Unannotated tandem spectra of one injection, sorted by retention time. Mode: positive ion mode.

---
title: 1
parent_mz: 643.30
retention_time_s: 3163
mz_values: [626.324, 267.307, 625.394, 342.076, 340.113, 341.096]
intensity_values: [100, 29, 27, 11, 8, 6]

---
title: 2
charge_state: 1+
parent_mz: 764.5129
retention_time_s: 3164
mz_values: [184.073, 283.263, 227.200, 623.502, 255.231, 124.999]
intensity_values: [100, 24, 22, 22, 17, 4]

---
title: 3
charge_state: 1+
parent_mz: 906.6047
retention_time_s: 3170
mz_values: [309.302, 310.306, 888.780, 847.631, 889.863, 846.666, 308.135, 311.230, 876.615, 608.656, 721.825, 337.401, 877.333, 871.860, 253.306, 255.202, 787.750, 281.327, 872.766, 870.721, 503.430, 834.741]
intensity_values: [100, 47, 37, 28, 25, 25, 19, 15, 11, 9, 9, 8, 8, 8, 8, 8, 8, 8, 7, 7, 7, 6]

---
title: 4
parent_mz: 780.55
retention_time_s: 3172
mz_values: [146.981, 597.483, 575.502, 184.073, 721.475, 780.549]
intensity_values: [100, 75, 51, 37, 14, 4]

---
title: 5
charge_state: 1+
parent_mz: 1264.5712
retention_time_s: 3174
mz_values: [309.274, 307.297, 308.363, 310.225, 782.685, 783.638, 1061.869, 1247.378, 1246.239, 1063.056, 899.699, 311.316, 1228.159, 777.800, 1123.941, 395.479, 690.491, 1248.082, 528.272, 615.507, 655.647, 285.179]
intensity_values: [100, 54, 41, 40, 40, 33, 27, 26, 24, 16, 14, 14, 13, 12, 12, 11, 10, 9, 9, 8, 8, 8]

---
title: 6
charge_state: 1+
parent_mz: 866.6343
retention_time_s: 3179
mz_values: [681.656, 808.698, 184.023, 735.807, 848.820]
intensity_values: [100, 22, 13, 12, 9]

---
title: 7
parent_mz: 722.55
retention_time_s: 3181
mz_values: [364.244, 184.067, 362.252, 359.245, 704.540, 361.278, 185.070, 598.502, 581.516, 186.137, 662.519]
intensity_values: [100, 55, 54, 29, 23, 17, 14, 9, 5, 5, 5]

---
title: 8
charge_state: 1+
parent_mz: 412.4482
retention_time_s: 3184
mz_values: [412.450, 212.237, 240.268, 394.440, 296.330, 156.174, 268.299, 184.206, 244.263, 216.232, 300.325, 160.169]
intensity_values: [100, 13, 13, 7, 6, 5, 2, 2, 1, 1, 1, 1]

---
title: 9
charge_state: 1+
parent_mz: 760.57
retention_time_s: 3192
mz_values: [184.067, 185.045, 186.068]
intensity_values: [100, 29, 11]

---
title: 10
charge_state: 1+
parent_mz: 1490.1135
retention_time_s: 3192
mz_values: [758.625, 732.618, 746.624, 772.648, 941.648, 915.658, 1431.095]
intensity_values: [100, 93, 14, 14, 6, 5, 5]

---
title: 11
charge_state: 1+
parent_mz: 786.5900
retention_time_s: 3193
mz_values: [184.073, 185.076, 186.077, 124.999]
intensity_values: [100, 23, 12, 4]

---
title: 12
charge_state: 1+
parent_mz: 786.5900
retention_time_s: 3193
mz_values: [183.999, 185.027, 186.052, 645.482]
intensity_values: [100, 24, 11, 4]

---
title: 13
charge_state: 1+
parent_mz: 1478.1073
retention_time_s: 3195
mz_values: [758.590, 720.550, 772.586, 734.571, 746.566, 941.665, 732.560, 903.712, 1419.062]
intensity_values: [100, 91, 16, 13, 8, 7, 6, 5, 5]

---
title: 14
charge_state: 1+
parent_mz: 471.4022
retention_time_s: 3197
mz_values: [359.237, 135.020, 247.138, 201.134, 113.127]
intensity_values: [100, 38, 29, 4, 4]

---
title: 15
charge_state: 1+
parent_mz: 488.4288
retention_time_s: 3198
mz_values: [471.395, 470.399, 432.316, 149.187]
intensity_values: [100, 63, 11, 4]

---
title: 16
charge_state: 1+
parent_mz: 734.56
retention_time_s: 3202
mz_values: [184.069, 185.037, 186.040]
intensity_values: [100, 26, 10]

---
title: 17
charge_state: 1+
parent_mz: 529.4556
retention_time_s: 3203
mz_values: [412.469, 473.419, 217.187, 512.572, 510.721, 191.179, 221.215, 399.457, 384.379]
intensity_values: [100, 18, 10, 10, 6, 4, 4, 4, 4]

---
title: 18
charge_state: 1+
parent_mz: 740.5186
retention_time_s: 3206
mz_values: [313.273, 599.502, 184.073, 95.085, 203.179, 119.085, 109.101, 133.101, 330.278, 91.054, 239.236, 105.069, 367.283, 121.101, 93.069, 123.117, 131.085, 147.116, 107.085, 137.132, 311.257, 361.273]
intensity_values: [100, 95, 86, 18, 18, 14, 12, 11, 11, 11, 11, 9, 8, 7, 7, 7, 6, 6, 6, 5, 5, 5]

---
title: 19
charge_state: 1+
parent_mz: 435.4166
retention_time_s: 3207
mz_values: [137.132, 123.116, 109.101, 95.085, 183.138, 151.148, 435.416, 97.101, 111.116, 417.408, 165.163, 179.179, 165.127, 113.059, 249.221, 141.091, 207.174, 179.142, 193.158, 137.096, 221.190, 197.153]
intensity_values: [100, 85, 85, 61, 55, 47, 47, 40, 40, 39, 34, 32, 24, 22, 21, 21, 21, 19, 18, 18, 17, 16]

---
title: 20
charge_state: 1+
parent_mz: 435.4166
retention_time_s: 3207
mz_values: [417.423, 351.349, 323.297, 295.265, 337.328, 309.312, 365.345, 281.245, 399.409, 267.278, 253.256, 239.244, 137.131, 183.167, 291.296, 249.219, 165.214, 207.195, 123.098, 333.306, 179.218, 277.245]
intensity_values: [100, 22, 18, 17, 16, 16, 14, 13, 12, 11, 10, 10, 7, 7, 7, 7, 6, 6, 6, 6, 5, 5]

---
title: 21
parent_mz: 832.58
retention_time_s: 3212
mz_values: [184.056, 773.568, 772.518, 649.576]
intensity_values: [100, 47, 13, 6]

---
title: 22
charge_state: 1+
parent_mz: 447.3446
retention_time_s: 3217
mz_values: [289.129, 141.126, 307.216, 99.125, 149.080]
intensity_values: [100, 83, 33, 21, 7]

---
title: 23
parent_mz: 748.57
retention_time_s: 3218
mz_values: [184.056, 390.268, 388.275, 185.055, 730.587, 359.250, 362.271, 186.051, 361.283, 563.657, 607.606, 387.351, 364.352, 624.603]
intensity_values: [100, 78, 45, 27, 20, 16, 13, 11, 10, 9, 7, 6, 5, 4]

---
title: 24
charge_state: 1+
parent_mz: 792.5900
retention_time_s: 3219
mz_values: [651.571, 184.036, 607.607, 650.619, 606.648, 649.592, 605.584]
intensity_values: [100, 59, 38, 22, 7, 7, 5]

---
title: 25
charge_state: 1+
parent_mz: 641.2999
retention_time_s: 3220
mz_values: [624.178, 267.268, 340.014, 622.746]
intensity_values: [100, 65, 28, 5]

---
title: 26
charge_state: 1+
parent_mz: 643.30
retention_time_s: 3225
mz_values: [626.430, 267.317, 625.763, 341.170, 342.099, 340.108, 624.347]
intensity_values: [100, 47, 25, 9, 6, 6, 6]

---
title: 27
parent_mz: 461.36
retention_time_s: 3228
mz_values: [289.108, 141.133, 303.114, 155.135, 307.171, 99.106, 85.101, 321.191, 443.486, 148.998, 83.113, 97.124]
intensity_values: [100, 83, 82, 63, 44, 43, 36, 35, 25, 13, 7, 4]

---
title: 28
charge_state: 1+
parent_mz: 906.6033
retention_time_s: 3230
mz_values: [847.615, 846.684, 888.900, 624.407, 889.864, 876.984, 504.454, 309.314, 625.614, 848.781, 723.754, 721.720, 872.822, 787.721, 505.422, 870.923, 429.235, 871.898, 338.335, 796.171, 760.793, 627.884]
intensity_values: [100, 98, 80, 43, 38, 36, 35, 31, 28, 27, 24, 23, 19, 17, 16, 12, 11, 10, 10, 10, 9, 9]

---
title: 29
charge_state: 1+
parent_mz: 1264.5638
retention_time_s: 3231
mz_values: [1246.955, 307.229, 899.792, 309.202, 1152.151, 809.740, 1136.388, 1246.064, 784.644, 758.453, 803.803, 1061.702, 974.050, 1205.161, 790.793, 1061.007, 927.960, 1184.951, 575.810, 852.840, 898.770, 516.923]
intensity_values: [100, 65, 64, 58, 58, 56, 54, 53, 51, 51, 47, 45, 43, 40, 40, 39, 38, 36, 32, 32, 31, 29]

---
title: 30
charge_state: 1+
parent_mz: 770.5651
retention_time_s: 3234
mz_values: [184.022, 629.553, 710.528, 711.487]
intensity_values: [100, 21, 17, 15]

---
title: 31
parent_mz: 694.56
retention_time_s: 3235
mz_values: [184.073, 185.076, 186.077, 694.559]
intensity_values: [100, 26, 11, 6]

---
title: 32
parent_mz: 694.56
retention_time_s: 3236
mz_values: [184.073, 185.046, 186.076]
intensity_values: [100, 30, 12]

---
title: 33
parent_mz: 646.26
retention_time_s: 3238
mz_values: [628.598, 627.685, 629.380, 601.544, 341.856, 590.458, 364.101, 588.482, 548.591, 586.484, 283.277, 267.303, 637.562, 343.122, 287.300, 573.476, 299.305, 534.627, 546.960, 269.287, 587.804, 437.388]
intensity_values: [100, 67, 42, 19, 18, 16, 12, 11, 11, 10, 10, 9, 9, 9, 9, 8, 7, 7, 7, 7, 6, 6]

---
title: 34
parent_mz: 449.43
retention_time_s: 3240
mz_values: [431.407, 309.242, 323.280, 365.324, 281.227, 267.230, 295.231, 291.267, 253.205, 351.310, 225.143, 337.281, 239.201, 403.470, 379.322, 393.295, 141.136, 290.170, 211.144, 197.164, 169.075, 151.123]
intensity_values: [100, 33, 31, 29, 27, 25, 24, 21, 20, 20, 19, 19, 17, 16, 16, 16, 15, 13, 12, 12, 11, 10]

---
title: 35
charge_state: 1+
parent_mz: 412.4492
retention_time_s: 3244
mz_values: [356.441, 113.060, 244.293, 366.414, 357.086]
intensity_values: [100, 6, 6, 6, 5]

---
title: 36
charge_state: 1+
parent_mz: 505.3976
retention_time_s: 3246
mz_values: [487.476, 449.439, 469.480, 488.548, 123.151, 459.506, 235.280, 165.114, 109.124, 392.392]
intensity_values: [100, 23, 10, 9, 8, 6, 6, 6, 6, 4]

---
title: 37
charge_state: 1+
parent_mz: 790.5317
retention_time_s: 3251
mz_values: [184.073, 649.517, 605.549, 265.252, 95.085, 339.288, 109.101, 135.117, 121.101, 131.085]
intensity_values: [100, 46, 28, 8, 6, 6, 5, 5, 5, 4]

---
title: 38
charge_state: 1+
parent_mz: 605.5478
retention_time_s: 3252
mz_values: [95.085, 109.101, 97.101, 121.101, 135.116, 123.116, 111.116, 93.069, 605.549, 107.085, 149.132, 493.248, 265.252, 137.132, 247.241, 549.311, 151.148, 163.148, 437.187, 165.163, 153.127]
intensity_values: [100, 68, 46, 41, 38, 29, 21, 20, 18, 17, 16, 13, 11, 11, 8, 7, 7, 6, 5, 5, 5]

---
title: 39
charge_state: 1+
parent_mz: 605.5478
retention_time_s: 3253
mz_values: [265.247, 549.304, 267.253, 321.248, 531.500, 247.240, 587.591, 249.191, 137.105, 135.085, 151.074, 586.975, 341.329, 323.245, 165.215]
intensity_values: [100, 51, 33, 19, 18, 17, 17, 7, 7, 7, 6, 6, 6, 5, 4]

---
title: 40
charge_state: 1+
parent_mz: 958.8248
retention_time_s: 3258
mz_values: [940.957, 941.870, 309.301, 307.275, 308.322, 600.733, 899.730, 900.929, 633.951, 255.275, 376.213, 887.900, 750.864, 763.851, 368.435, 872.850, 913.110, 311.244, 512.501, 887.115, 306.286, 846.798]
intensity_values: [100, 60, 35, 35, 35, 22, 22, 16, 16, 15, 14, 13, 12, 11, 11, 11, 11, 11, 11, 10, 10, 10]

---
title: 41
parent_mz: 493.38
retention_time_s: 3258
mz_values: [381.250, 475.469, 474.551, 448.351, 457.544, 255.145, 223.076, 123.099, 193.175, 125.114, 382.238, 195.151, 137.166, 476.509, 165.201]
intensity_values: [100, 70, 13, 10, 10, 9, 7, 7, 7, 5, 5, 5, 5, 5, 4]

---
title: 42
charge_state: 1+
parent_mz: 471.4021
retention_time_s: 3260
mz_values: [359.235, 134.976, 247.124, 201.122]
intensity_values: [100, 39, 31, 5]

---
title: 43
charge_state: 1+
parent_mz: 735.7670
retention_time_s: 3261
mz_values: [184.073, 368.388, 369.391, 185.076, 124.999, 186.077]
intensity_values: [100, 63, 63, 10, 6, 5]

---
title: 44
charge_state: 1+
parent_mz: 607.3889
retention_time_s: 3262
mz_values: [551.377, 495.297]
intensity_values: [100, 11]

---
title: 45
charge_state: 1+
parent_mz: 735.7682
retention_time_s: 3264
mz_values: [368.388, 184.073, 185.076]
intensity_values: [100, 88, 14]

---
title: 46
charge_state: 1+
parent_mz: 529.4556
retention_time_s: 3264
mz_values: [511.456, 217.141, 466.528, 493.494, 473.403, 483.501, 512.226]
intensity_values: [100, 22, 11, 9, 8, 7, 5]

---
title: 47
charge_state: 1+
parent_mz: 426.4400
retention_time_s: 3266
mz_values: [408.425, 247.176, 409.407, 329.273, 261.157, 179.037, 259.267, 195.067, 263.092, 366.437, 356.429, 328.214, 347.220, 391.481, 384.469, 155.193, 279.163, 398.445, 277.183, 352.356, 211.070, 193.024]
intensity_values: [100, 71, 70, 61, 59, 55, 38, 26, 24, 20, 19, 18, 15, 14, 14, 14, 13, 13, 12, 11, 8, 7]

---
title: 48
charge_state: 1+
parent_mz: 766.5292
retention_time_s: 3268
mz_values: [184.073, 625.517, 339.288]
intensity_values: [100, 25, 16]

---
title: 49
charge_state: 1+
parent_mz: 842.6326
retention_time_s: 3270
mz_values: [657.677, 184.060, 656.921, 655.696, 701.593]
intensity_values: [100, 12, 11, 6, 4]

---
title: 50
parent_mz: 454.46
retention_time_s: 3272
mz_values: [394.403, 454.458, 114.091, 336.361, 424.451, 352.392, 436.450, 380.424, 338.379, 398.399, 354.372, 298.310, 123.117, 399.133, 95.085]
intensity_values: [100, 43, 24, 21, 19, 19, 15, 13, 9, 9, 8, 7, 7, 4, 4]

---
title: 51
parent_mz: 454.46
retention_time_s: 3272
mz_values: [419.386, 394.407, 437.430, 436.440, 167.165, 424.487, 380.454, 398.442, 338.372, 408.390]
intensity_values: [100, 65, 53, 27, 12, 11, 9, 7, 5, 4]

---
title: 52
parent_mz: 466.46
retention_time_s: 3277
mz_values: [466.458, 424.450, 448.452, 340.393, 99.080, 420.382, 406.405, 127.075, 392.426, 123.117, 282.316, 410.434, 97.101, 109.101, 438.464, 113.096, 95.085, 141.090, 137.132, 165.164, 407.424, 368.386]
intensity_values: [100, 20, 20, 17, 13, 12, 10, 7, 7, 6, 6, 6, 6, 6, 6, 5, 5, 5, 4, 4, 4, 4]

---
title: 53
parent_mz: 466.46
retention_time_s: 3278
mz_values: [449.427, 448.453, 340.380, 420.403, 424.478, 410.438, 430.439, 406.408, 438.530, 392.372]
intensity_values: [100, 48, 14, 7, 7, 7, 6, 4, 4, 4]

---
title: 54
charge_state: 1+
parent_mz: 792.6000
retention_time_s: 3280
mz_values: [651.546, 184.070, 607.600, 606.642]
intensity_values: [100, 24, 24, 5]

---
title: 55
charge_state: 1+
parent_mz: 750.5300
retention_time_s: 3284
mz_values: [365.284, 364.305, 366.233, 386.279, 732.578, 387.264, 385.275, 609.494, 390.270, 184.041, 393.354, 731.737]
intensity_values: [100, 82, 50, 40, 38, 30, 22, 15, 9, 4, 4, 4]

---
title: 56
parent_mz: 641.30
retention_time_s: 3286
mz_values: [309.278, 585.325, 529.261, 340.004, 528.259, 95.085, 364.173, 109.101, 584.320, 473.200]
intensity_values: [100, 22, 15, 7, 6, 5, 5, 5, 4, 4]

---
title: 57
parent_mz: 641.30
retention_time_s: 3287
mz_values: [624.021, 309.280, 585.328, 267.248, 622.627, 584.407, 339.941, 529.270, 310.307, 583.706, 594.481]
intensity_values: [100, 96, 88, 35, 17, 16, 15, 9, 5, 4, 4]

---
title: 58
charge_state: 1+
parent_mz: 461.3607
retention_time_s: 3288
mz_values: [149.023, 149.059, 123.116, 109.101, 95.085]
intensity_values: [100, 17, 6, 5, 4]

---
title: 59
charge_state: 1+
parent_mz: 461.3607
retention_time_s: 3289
mz_values: [289.119, 303.092, 141.116, 155.145, 307.199, 85.114, 99.115, 321.253, 443.453, 149.021, 405.397, 83.110, 113.110, 167.165, 442.420]
intensity_values: [100, 88, 81, 60, 43, 42, 41, 32, 23, 13, 12, 7, 7, 5, 4]

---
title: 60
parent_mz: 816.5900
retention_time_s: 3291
mz_values: [631.665, 675.654, 184.084, 550.389, 757.624, 630.845]
intensity_values: [100, 71, 36, 6, 5, 5]

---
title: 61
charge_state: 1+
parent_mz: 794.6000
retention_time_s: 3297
mz_values: [184.055, 735.561, 653.646, 185.041, 611.587, 186.071]
intensity_values: [100, 52, 27, 18, 8, 5]

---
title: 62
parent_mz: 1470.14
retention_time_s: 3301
mz_values: [735.698, 734.769, 736.632, 749.696, 748.690, 750.685, 918.740, 1411.171, 919.740]
intensity_values: [100, 64, 56, 15, 9, 9, 7, 5, 5]

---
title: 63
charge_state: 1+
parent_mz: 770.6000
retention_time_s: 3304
mz_values: [184.059, 727.507, 185.049, 186.029, 629.532, 647.499]
intensity_values: [100, 35, 23, 9, 7, 4]

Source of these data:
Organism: Homo sapiens
MS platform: LTQ Orbitrap Velos
Preparation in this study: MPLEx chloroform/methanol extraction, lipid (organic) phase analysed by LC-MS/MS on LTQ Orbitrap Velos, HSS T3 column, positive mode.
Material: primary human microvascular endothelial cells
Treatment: icMERS-CoV infection
Method: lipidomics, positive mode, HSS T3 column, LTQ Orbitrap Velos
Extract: MPLEx chloroform phase (lipids)
Time: 12 h
Dataset: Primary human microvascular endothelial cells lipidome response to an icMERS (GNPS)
